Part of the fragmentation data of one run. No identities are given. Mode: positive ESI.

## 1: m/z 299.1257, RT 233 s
-----
	57.0758   4
	96.9494   19
	130.9393   74
	130.9636   4
	153.0076   9
	178.9336   3
	187.0001   100
	196.9187   7
	220.9146   3
	238.9365   4
	238.9905   3
	239.0866   3
	243.0632   43
	263.2481   2
	281.2644   14
	282.2453   2
	299.1278   54
-----

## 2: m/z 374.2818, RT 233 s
-----
	88.1131   1
	104.9828   2
	123.0800   4
	135.1255   4
	203.0884   2
	213.1896   8
	251.9447   7
	289.2814   8
	339.2055   11
	339.3342   6
	356.9939   2
	357.2906   22
	357.3100   11
	374.2771   100
-----

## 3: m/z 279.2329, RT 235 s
-----
	67.0555   4
	81.0709   4
	93.0343   3
	95.0884   3
	98.9759   55
	121.0272   4
	149.0215   100
	158.9965   25
	159.0322   40
	173.0504   3
	195.1349   2
	201.0450   38
	205.0869   6
	219.0190   3
	219.0511   11
	219.0883   10
	219.1065   3
	279.2307   14
-----

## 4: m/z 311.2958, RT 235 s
-----
	55.0579   4
	55.0636   2
	57.0722   5
	69.0740   3
	71.0891   6
	81.0731   2
	83.0933   5
	85.1002   5
	109.0988   5
	123.1171   3
	149.9120   4
	239.2373   14
	293.1984   1
	311.2911   100
-----

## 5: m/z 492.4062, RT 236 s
-----
	60.0852   3
	102.1280   100
	149.0219   5
	251.0494   5
	307.1094   14
	363.1714   27
	391.2769   3
	419.2333   12
	475.2982   31
	492.4008   55
-----

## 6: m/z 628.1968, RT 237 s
-----
	73.0516   3
	207.0318   8
	223.0628   22
	267.0011   16
	281.0482   16
	297.0935   4
	315.1039   3
	341.0196   20
	355.0707   98
	355.1158   3
	371.0995   100
	371.1295   8
	429.0873   22
	445.1228   34
	593.1206   2
	593.1468   3
	593.1704   5
	611.1565   4
	611.1661   9
	628.1927   70
-----

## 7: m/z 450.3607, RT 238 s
-----
	59.0643   100
	60.0608   5
	60.0835   30
	60.0900   11
	149.0244   29
	265.1311   4
	266.1094   4
	279.1578   4
	295.2141   6
	302.1685   5
	328.0055   5
	349.1918   9
	363.2190   5
	367.1448   4
	367.1909   19
	371.8915   5
	389.9489   4
	389.9810   5
	391.2070   17
	391.2848   41
	408.2276   11
	408.2675   8
	415.3019   4
	415.3421   8
	433.2034   4
	433.2255   4
	433.3157   18
	433.3806   16
-----

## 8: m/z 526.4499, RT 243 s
-----
	88.1128   100
	102.1286   5
	327.2068   11
	413.2723   7
	438.4536   15
	443.2189   5
	459.3806   4
	473.4203   5
	473.4399   35
	491.4443   34
	509.4066   9
	509.4717   5
-----

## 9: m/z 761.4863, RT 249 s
-----
	179.1083   4
	184.0733   3
	219.1743   77
	632.3273   2
	688.3884   2
	701.3967   6
	744.4615   8
	761.4841   100
-----

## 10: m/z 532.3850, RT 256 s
-----
	69.0684   2
	81.0708   1
	233.1902   27
	251.2357   6
	277.2101   3
	289.2838   3
	321.2510   7
	325.3038   2
	325.3145   5
	329.2237   5
	370.3365   15
	371.2422   4
	403.2235   2
	403.2430   14
	412.3097   8
	471.3337   8
	472.2765   23
	473.2908   4
	514.4140   2
	515.3555   39
	515.3720   8
	515.4001   6
	515.4164   6
	532.3852   100
-----

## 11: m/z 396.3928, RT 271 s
-----
	59.0629   83
	69.0724   3
	101.0599   8
	121.0971   2
	133.0882   3
	135.1108   4
	135.1232   3
	149.1306   7
	303.2991   4
	321.3100   6
	338.3467   100
	344.6685   8
	379.2411   6
	396.3947   88
-----

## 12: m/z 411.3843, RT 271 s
-----
	57.0723   2
	67.0518   3
	67.0586   9
	74.0976   5
	81.0714   6
	88.1111   2
	88.1230   2
	109.1005   48
	109.1171   10
	127.1135   13
	152.0430   4
	281.2445   2
	305.2589   7
	338.3359   13
	338.3503   4
	338.3771   8
	351.2651   2
	359.2419   8
	393.3737   22
	411.3786   100
-----

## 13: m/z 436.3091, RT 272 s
-----
	98.9752   2
	126.0665   2
	149.0242   8
	153.0531   3
	154.0537   2
	167.0322   2
	177.0893   2
	221.1424   1
	236.1398   3
	279.1642   2
	282.1756   2
	295.1882   1
	305.2064   3
	309.2148   1
	310.2121   3
	320.2192   1
	333.2326   1
	338.2317   1
	348.2664   3
	352.2531   3
	362.2859   2
	374.2714   8
	376.2878   64
	380.2905   2
	391.2920   7
	418.3449   11
	419.3112   2
	436.3126   100
-----

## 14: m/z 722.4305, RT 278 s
-----
	100.1119   1
	101.1085   1
	102.1284   16
	509.1842   2
	565.2446   1
	621.3115   21
	720.1129   1
	722.4312   100
-----

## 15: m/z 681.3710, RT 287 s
-----
	215.1422   2
	223.0505   6
	271.2034   6
	279.1125   6
	335.1763   11
	453.1208   13
	509.1840   46
	565.2458   35
	621.3104   100
	681.3785   8
-----

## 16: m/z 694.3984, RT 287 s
-----
	74.0986   9
	184.0743   3
	335.1774   1
	335.1955   1
	433.1437   1
	453.1284   3
	509.1788   6
	509.2071   2
	565.2375   2
	565.2652   1
	579.5305   13
	579.5654   1
	621.2688   1
	621.3085   22
	621.3557   2
	694.3997   100
-----

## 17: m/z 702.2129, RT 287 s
-----
	73.0493   3
	184.0741   13
	207.0296   7
	223.0659   17
	267.0025   17
	281.0484   23
	297.0893   14
	315.0922   4
	315.1004   2
	341.0049   7
	341.0217   25
	341.0509   10
	355.0734   60
	359.0361   4
	371.1025   64
	371.1400   4
	429.0865   49
	445.1166   49
	519.1299   3
	519.1862   4
	643.2722   4
	643.2981   2
	644.2900   52
	644.3141   23
	667.1819   24
	684.5909   3
	685.1874   4
	702.2110   100
-----

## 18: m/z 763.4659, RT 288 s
-----
	143.1170   10
	143.1552   100
	184.0720   15
	185.0728   5
	264.2689   6
	481.2486   6
	643.2885   14
	685.2170   4
	703.2554   5
	703.2873   33
	703.3305   4
	703.3544   4
	703.3975   5
	704.4629   4
	721.3118   4
	722.2427   15
	763.4631   46
-----

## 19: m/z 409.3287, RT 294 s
-----
	57.0718   11
	113.1295   10
	149.0229   100
	150.0255   37
	151.0762   7
	163.0711   9
	165.0885   17
	167.0357   21
	177.0883   16
	183.1045   7
	191.1051   9
	195.1014   9
	201.1227   7
	219.1358   10
	229.1578   8
	233.1535   10
	247.1640   8
	251.1587   8
	279.1897   22
	280.1625   12
	293.2110   13
	367.2631   10
	373.2926   17
	377.3491   8
	379.2570   8
	392.2896   73
	392.3195   20
	409.3309   79
-----

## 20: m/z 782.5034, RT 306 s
-----
	184.0730   35
	514.4644   11
	599.4823   2
	617.4143   5
	638.4511   28
	639.4390   3
	697.5259   100
	700.5271   2
	720.5024   3
	723.5012   5
	752.4863   3
	764.5439   2
	782.5093   95
-----

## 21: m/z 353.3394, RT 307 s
-----
	69.0705   100
	81.0789   23
	115.0772   14
	197.1264   14
	198.1304   14
	210.0889   15
	251.1553   16
	252.1438   11
	270.1465   22
	285.2883   23
-----

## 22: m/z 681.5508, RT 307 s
-----
	86.0995   1
	468.4691   2
	474.4723   1
	492.4808   1
	498.4839   14
	621.3261   1
	622.4786   29
	639.3214   1
	681.5485   100
-----

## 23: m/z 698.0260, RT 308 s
-----
	146.9823   4
	475.4737   3
	514.4604   62
	515.4648   56
	638.1547   3
	638.4529   100
	639.4547   97
	696.2755   6
-----

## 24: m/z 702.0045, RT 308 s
-----
	86.0966   3
	125.0006   3
	184.0724   100
	185.0811   4
	456.2670   4
	492.4671   4
	669.3931   3
	683.5341   3
	702.0034   61
-----

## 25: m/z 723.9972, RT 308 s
-----
	146.9818   6
	208.0028   2
	514.4359   4
	514.4703   9
	515.4510   9
	540.4796   69
	541.4857   21
	638.4217   6
	638.4677   29
	639.4455   8
	639.4764   3
	664.4434   13
	664.4774   57
	665.4631   34
	665.4861   13
	669.4496   1
	691.4218   5
	697.5205   37
	697.5588   3
	697.5778   5
	698.5298   19
	715.4976   6
	721.2401   8
	724.0015   100
-----

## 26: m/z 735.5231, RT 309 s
-----
	162.9464   2
	184.0727   6
	185.0803   3
	444.2177   3
	459.7823   4
	475.2697   3
	503.2834   1
	514.4716   9
	552.4492   1
	552.4691   4
	624.4076   2
	638.4554   19
	654.4084   2
	675.9860   5
	676.4579   8
	676.4847   3
	676.5439   2
	677.5539   13
	677.6274   2
	694.5373   2
	697.5253   42
	698.5081   1
	698.5772   1
	705.5075   26
	706.0413   3
	714.4360   4
	733.1667   1
	735.5310   100
-----

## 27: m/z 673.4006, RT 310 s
-----
	184.0748   100
-----

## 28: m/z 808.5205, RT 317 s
-----
	184.0718   17
	540.4783   14
	642.4179   4
	643.4221   8
	664.4633   28
	723.5388   100
	724.5311   3
	746.5101   4
	748.5140   4
	749.5162   4
	777.4852   2
	778.4719   2
	790.5577   2
	806.0045   3
-----

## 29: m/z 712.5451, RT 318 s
-----
	86.0980   1
	184.0710   16
	500.4626   1
	500.4902   5
	518.4150   1
	518.4905   6
	518.5125   2
	529.4741   3
	529.5021   2
	540.4497   1
	540.4792   14
	540.5068   3
	541.4930   4
	652.4626   1
	652.5023   1
	653.4673   11
	664.4362   3
	664.4663   17
	683.0341   3
	700.4861   5
	701.4986   1
	701.5543   38
	702.5582   1
	702.5914   6
	712.5424   100
-----

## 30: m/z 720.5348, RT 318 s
-----
	184.0717   2
	461.7882   2
	500.4883   8
	518.4899   8
	518.5280   2
	654.4170   1
	680.4306   2
	680.4558   1
	690.9938   6
	691.5019   1
	718.2331   1
	718.2578   1
	720.5308   100
-----

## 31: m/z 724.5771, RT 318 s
-----
	501.4896   2
	540.4752   13
	541.4798   68
	664.4677   11
	665.4709   100
-----

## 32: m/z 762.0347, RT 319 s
-----
	184.0726   4
	219.1712   5
	444.2203   17
	463.7737   4
	500.4577   17
	503.3162   4
	540.4589   4
	540.4852   22
	541.4542   6
	541.4973   4
	651.4082   7
	664.4600   15
	664.4813   15
	665.4718   34
	666.4825   5
	702.4940   19
	721.0056   5
	723.5468   64
	724.5366   43
	724.5703   11
	729.6993   5
	732.0030   5
	732.0293   25
	732.0508   4
	732.5437   11
	739.5290   4
	740.5215   11
	762.0388   100
-----

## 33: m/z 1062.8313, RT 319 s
-----
	184.0729   16
	500.4845   5
	540.4749   4
	541.4765   6
	664.4501   18
	664.4869   9
	665.4772   6
	698.5123   3
	700.4932   6
	700.5432   4
	701.5148   4
	701.5608   49
	701.6006   3
	702.5598   5
	712.5438   3
	723.5370   100
	723.5878   5
	724.5085   6
	724.5368   29
	724.5708   11
	724.6105   3
	725.5238   3
	725.5550   2
	725.5815   5
-----

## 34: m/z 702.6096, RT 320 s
-----
	124.9998   3
	184.0733   100
	185.0762   21
	684.5554   5
	700.3208   3
-----

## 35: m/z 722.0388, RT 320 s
-----
	280.2612   1
	346.0125   1
	500.4561   1
	500.4788   3
	500.4925   3
	501.4880   3
	501.5309   3
	502.4799   1
	518.5168   1
	519.4948   2
	519.5157   4
	521.5085   1
	540.4670   8
	541.4604   2
	650.4442   1
	664.4097   1
	664.4416   1
	664.4695   8
	664.4879   1
	665.4633   4
	680.4146   3
	681.4348   3
	691.4990   4
	692.5019   4
	719.7163   4
	720.5267   8
	722.0342   100
-----

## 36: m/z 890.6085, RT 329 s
-----
	327.2910   5
	613.5194   100
	873.5444   20
-----

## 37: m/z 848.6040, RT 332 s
-----
	104.1062   1
	184.0699   1
	250.2520   7
	250.2612   3
	264.2673   2
	268.2648   2
	488.4831   6
	506.4902   27
	506.5359   1
	524.5004   4
	665.5145   3
	665.5651   5
	668.5396   2
	711.5506   4
	712.5358   1
	788.4649   1
	788.5212   9
	788.5715   2
	789.4263   2
	789.5065   8
	789.5283   2
	790.5164   1
	819.0222   2
	827.8322   1
	830.5208   2
	830.6043   38
	845.7581   2
	848.5955   100
-----

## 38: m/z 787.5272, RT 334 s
-----
	184.0738   11
	185.0757   1
	397.2963   1
	444.2046   3
	444.2245   2
	503.2642   2
	503.2990   2
	601.5169   1
	604.4907   1
	638.4351   6
	646.4930   3
	668.4299   4
	727.5012   1
	728.4860   4
	728.5172   2
	776.5273   1
	777.5325   2
	787.5370   100
-----

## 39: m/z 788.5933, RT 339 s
-----
	184.0736   16
	730.5374   100
	788.5938   55
-----

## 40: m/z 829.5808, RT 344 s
-----
	184.0731   81
	219.1758   13
	645.4749   25
	646.4892   100
	730.5291   10
	756.5531   10
	769.4912   34
	770.4572   48
	770.4833   61
	812.5184   14
	826.9247   14
-----

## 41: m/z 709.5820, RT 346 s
-----
	184.0681   2
	185.0795   1
	496.5044   3
	502.4950   1
	520.5060   1
	526.5143   12
	650.5062   27
	650.5698   1
	703.5804   1
	709.5803   100
-----

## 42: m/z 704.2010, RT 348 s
-----
	124.9997   4
	184.0730   100
	185.0758   26
	686.5687   8
	702.3323   5
-----

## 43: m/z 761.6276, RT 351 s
-----
	184.0731   25
	703.5747   100
-----

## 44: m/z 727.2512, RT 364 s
-----
	184.0693   2
	543.4951   2
	544.5058   43
	586.4863   5
	668.4966   100
	725.2399   4
	725.2756   2
-----

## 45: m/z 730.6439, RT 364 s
-----
	124.9990   4
	184.0727   100
	185.0757   24
	712.5806   7
	728.2645   4
-----

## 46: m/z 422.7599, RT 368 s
-----
	86.1002   2
	163.0132   2
	191.0344   3
	295.1866   7
	367.1948   100
	419.2560   4
	422.7655   22
-----

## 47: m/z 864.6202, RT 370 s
-----
	184.0721   10
	806.5687   100
	864.6166   20
-----

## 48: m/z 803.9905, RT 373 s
-----
	146.9807   4
	184.0731   11
	313.2723   4
	599.5062   10
	621.4874   88
	745.4788   100
	758.5725   6
	782.5572   4
	783.5685   3
	801.9899   6
-----

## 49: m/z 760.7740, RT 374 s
-----
	86.0978   3
	125.0002   7
	184.0734   100
	185.0761   54
	186.0777   29
	758.1509   13
-----

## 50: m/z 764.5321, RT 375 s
-----
	579.5352   60
	623.5034   97
	764.5291   100
-----

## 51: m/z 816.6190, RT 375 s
-----
	184.0733   12
	758.5681   100
	816.6145   31
-----

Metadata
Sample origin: Homo sapiens
Material: plasma
Study: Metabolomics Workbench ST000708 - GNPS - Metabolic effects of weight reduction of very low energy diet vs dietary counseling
